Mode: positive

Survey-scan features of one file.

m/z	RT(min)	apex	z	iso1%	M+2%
185.962	18.00	4.5e1	-	-	-
249.388	18.00	1.9e1	-	-	-
127.458	18.00	1.6e1	-	-	-
108.963	18.00	1.1e1	-	-	-
386.826	18.01	3.7e1	-	-	-
236.944	18.01	2.5e1	-	-	-
270.893	18.01	2.2e1	-	-	-
467.782	18.01	1.5e1	-	-	-
531.753	18.01	1.4e1	-	-	-
308.860	18.01	1.3e1	-	-	-
416.757	18.01	1.2e1	-	-	-
310.852	18.02	4.5e1	-	-	-
305.868	18.02	4.1e1	-	-	-
332.888	18.02	1.4e1	-	-	-
654.647	18.02	1.3e1	-	-	-
187.957	18.02	1.1e1	-	-	-
133.972	18.03	2.4e1	-	-	-
206.434	18.03	1.5e1	-	-	-
129.959	18.03	1.4e1	-	-	-
210.927	18.04	4.9e1	-	-	-
275.892	18.04	3.7e1	-	-	-
303.888	18.04	2.9e1	-	-	-
259.892	18.04	2.7e1	-	-	-
134.478	18.04	1.9e1	-	-	-
501.750	18.04	1.5e1	-	-	-
457.757	18.04	1.4e1	-	-	-
127.962	18.04	1.2e1	-	-	-
173.955	18.04	1.2e1	-	-	-
223.913	18.05	2.4e1	-	-	-
408.785	18.05	3.1e1	-	-	-
363.795	18.05	2.2e1	-	-	-
579.666	18.05	1.1e1	-	-	-
309.842	18.06	2.0e1	-	-	-
165.450	18.07	4.9e1	-	-	-
385.824	18.07	4.6e1	-	-	-
185.919	18.07	2.2e1	-	-	-
149.956	18.07	2.1e1	-	-	-
490.730	18.07	1.5e1	-	-	-
203.398	18.07	1.1e1	-	-	-
414.746	18.09	5.2e1	-	-	-
275.890	18.09	3.0e1	-	-	-
140.961	18.09	1.9e1	-	-	-
276.896	18.09	1.9e1	-	-	-
187.962	18.09	1.3e1	-	-	-
235.950	18.09	1.1e1	-	-	-
186.421	18.09	1.0e1	-	-	-
455.766	18.10	2.5e1	-	-	-
260.882	18.10	1.6e1	-	-	-
261.871	18.10	1.1e1	-	-	-
156.969	18.10	2.8e1	-	-	-
125.471	18.10	2.2e1	-	-	-
127.966	18.10	1.0e1	-	-	-
153.001	18.11	1.8e1	-	-	-
282.853	18.11	1.2e1	-	-	-
100.011	18.11	1.1e1	-	-	-
134.472	18.11	1.0e1	-	-	-
145.938	18.12	3.8e1	-	-	-
155.989	18.12	1.4e1	-	-	-
156.972	18.14	2.8e1	-	-	-
117.937	18.14	2.3e1	-	-	-
195.922	18.14	1.5e1	-	-	-
578.650	18.14	1.1e1	-	-	-
191.930	18.14	1.1e1	-	-	-
293.850	18.15	5.1e1	-	-	-
414.751	18.15	4.3e1	-	-	-
259.888	18.15	2.6e1	-	-	-
131.977	18.15	2.0e1	-	-	-
183.991	18.15	1.8e1	-	-	-
144.935	18.15	1.4e1	-	-	-
184.979	18.16	2.1e1	-	-	-
153.945	18.16	1.7e1	-	-	-
131.930	18.16	1.1e1	-	-	-
334.875	18.16	4.4e1	-	-	-
117.962	18.17	1.2e1	-	-	-
256.888	18.18	2.6e1	-	-	-
144.981	18.18	1.7e1	-	-	-
125.964	18.18	1.1e1	-	-	-
129.962	18.18	1.0e1	-	-	-
155.985	18.19	1.4e1	-	-	-
503.749	18.19	1.1e1	-	-	-
276.892	18.20	2.3e1	-	-	-
112.020	18.20	1.2e1	-	-	-
133.974	18.20	1.2e1	-	-	-
143.964	18.21	4.9e1	-	-	-
144.939	18.21	2.2e1	-	-	-
143.962	18.21	4.4e1	-	-	-
406.785	18.21	1.3e1	-	-	-
185.970	18.21	1.1e1	-	-	-
185.920	18.21	1.1e1	-	-	-
145.935	18.22	3.7e1	-	-	-
363.791	18.22	2.6e1	-	-	-
398.764	18.22	1.2e1	-	-	-
310.849	18.23	3.3e1	-	-	-
244.871	18.23	2.5e1	-	-	-
415.749	18.23	1.5e1	-	-	-
108.964	18.23	1.0e1	-	-	-
338.852	18.24	3.6e1	-	-	-
305.874	18.24	2.3e1	-	-	-
303.882	18.24	2.0e1	-	-	-
288.891	18.24	1.0e1	-	-	-
275.890	18.25	2.4e1	-	-	-
318.791	18.25	1.5e1	-	-	-
248.869	18.25	1.1e1	-	-	-
291.858	18.27	1.6e1	-	-	-
126.962	18.27	1.1e1	-	-	-
117.965	18.27	1.6e1	-	-	-
140.995	18.27	1.6e1	-	-	-
158.004	18.27	1.1e1	-	-	-
318.798	18.28	1.3e1	-	-	-
562.655	18.28	1.1e1	-	-	-
131.969	18.29	1.3e1	-	-	-
276.893	18.30	3.1e1	-	-	-
117.940	18.30	2.1e1	-	-	-
163.941	18.30	1.0e1	-	-	-
259.887	18.31	2.6e1	-	-	-
338.847	18.32	3.8e1	-	-	-
414.747	18.32	3.0e1	-	-	-
410.786	18.32	2.2e1	-	-	-
146.941	18.32	1.7e1	-	-	-
262.869	18.32	1.5e1	-	-	-
311.855	18.34	1.0e1	-	-	-
143.964	18.35	4.3e1	-	-	-
304.891	18.35	1.8e1	-	-	-
138.979	18.35	1.3e1	-	-	-
112.960	18.36	2.5e1	-	-	-
235.878	18.36	1.2e1	-	-	-
410.773	18.36	1.1e1	-	-	-
184.987	18.37	1.3e1	-	-	-
137.965	18.37	1.2e1	-	-	-
140.959	18.38	1.7e1	-	-	-
156.967	18.38	1.4e1	-	-	-
131.977	18.38	1.3e1	-	-	-
143.961	18.39	4.6e1	-	-	-
263.871	18.40	2.8e1	-	-	-
145.933	18.41	3.8e1	-	-	-
100.935	18.41	1.4e1	-	-	-
338.841	18.43	3.1e1	-	-	-
156.968	18.43	1.4e1	-	-	-
163.944	18.43	1.6e1	-	-	-
107.955	18.45	1.8e1	-	-	-
363.790	18.45	1.3e1	-	-	-
135.949	18.47	2.3e1	-	-	-
303.884	18.47	1.1e1	-	-	-
159.969	18.48	3.1e1	-	-	-
414.747	18.48	2.6e1	-	-	-
195.918	18.48	1.4e1	-	-	-
142.965	18.49	4.4e1	-	-	-
112.956	18.49	1.7e1	-	-	-
241.885	18.49	1.6e1	-	-	-
275.891	18.49	1.4e1	-	-	-
276.894	18.49	1.3e1	-	-	-
234.947	18.52	1.5e1	-	-	-
140.963	18.52	1.3e1	-	-	-
235.874	18.53	1.7e1	-	-	-
142.963	18.54	4.1e1	-	-	-
114.965	18.54	2.4e1	-	-	-
246.865	18.55	4.4e1	-	-	-
112.959	18.55	1.8e1	-	-	-
310.850	18.55	1.5e1	-	-	-
263.865	18.57	2.8e1	1	29	-
241.889	18.58	2.1e1	-	-	-
258.889	18.59	4.6e1	-	-	-
414.756	18.59	1.9e1	-	-	-
363.792	18.59	1.4e1	-	-	-
145.929	18.60	3.4e1	-	-	-
139.026	18.61	1.1e1	-	-	-
262.865	18.62	1.2e1	-	-	-
338.842	18.65	1.9e1	-	-	-
107.952	18.65	2.2e1	-	-	-
100.933	18.66	2.1e1	-	-	-
163.945	18.68	1.8e1	-	-	-
263.867	18.69	2.8e1	-	-	-
193.921	18.69	2.2e1	-	-	-
186.957	18.70	3.1e1	-	-	-
107.950	18.70	2.6e1	-	-	-
112.960	18.70	1.5e1	-	-	-
141.000	18.71	1.1e1	-	-	-
146.941	18.72	2.7e1	-	-	-
163.940	18.72	1.6e1	-	-	-
154.971	18.72	1.3e1	-	-	-
186.962	18.74	4.2e1	-	-	-
117.936	18.76	4.6e1	-	-	-
310.847	18.76	1.3e1	-	-	-
102.089	18.81	1.0e1	-	-	-
338.843	18.82	1.3e1	-	-	-
234.945	18.84	1.0e1	-	-	-
163.941	18.85	1.9e1	-	-	-
275.887	18.85	1.2e1	-	-	-
159.973	18.86	1.8e1	-	-	-
258.892	18.87	3.3e1	-	-	-
142.962	18.87	2.6e1	-	-	-
241.887	18.87	1.7e1	-	-	-
195.917	18.87	1.2e1	-	-	-
163.945	18.88	1.8e1	-	-	-
101.964	18.90	1.1e1	-	-	-
139.968	18.91	2.9e1	-	-	-
186.958	18.92	3.6e1	-	-	-
275.891	18.93	1.1e1	-	-	-
263.870	18.94	2.1e1	-	-	-
258.886	18.96	2.7e1	-	-	-
135.948	18.98	4.4e1	-	-	-
100.932	18.99	2.0e1	-	-	-
186.962	19.03	2.6e1	-	-	-
139.028	19.03	1.3e1	-	-	-
159.974	19.03	1.2e1	-	-	-
262.855	19.03	1.6e1	-	-	-
163.942	19.04	2.1e1	-	-	-
182.971	19.04	1.5e1	-	-	-
184.986	19.05	1.2e1	-	-	-
107.952	19.06	2.6e1	-	-	-
146.938	19.09	2.0e1	-	-	-
114.972	19.09	1.8e1	-	-	-
263.865	19.13	1.3e1	-	-	-
156.968	19.14	1.2e1	-	-	-
145.933	19.16	4.9e1	-	-	-
142.963	19.17	2.4e1	-	-	-
159.968	19.20	1.1e1	-	-	-
146.941	19.21	2.7e1	-	-	-
186.961	19.21	2.6e1	-	-	-
241.886	19.21	1.5e1	-	-	-
107.955	19.22	2.5e1	-	-	-
154.964	19.22	1.0e1	-	-	-
142.964	19.26	1.8e1	-	-	-
186.957	19.27	2.7e1	-	-	-
139.024	19.27	1.0e1	-	-	-
262.864	19.28	1.5e1	-	-	-
139.970	19.33	1.9e1	-	-	-
149.954	19.36	1.1e1	-	-	-
114.967	19.37	1.3e1	-	-	-
246.866	19.37	1.1e1	-	-	-
163.944	19.38	1.5e1	-	-	-
263.863	19.38	1.4e1	-	-	-
116.953	19.38	1.1e1	-	-	-
111.031	19.40	1.2e1	-	-	-
241.891	19.41	1.5e1	-	-	-
193.926	19.42	1.3e1	-	-	-
139.964	19.42	1.4e1	-	-	-
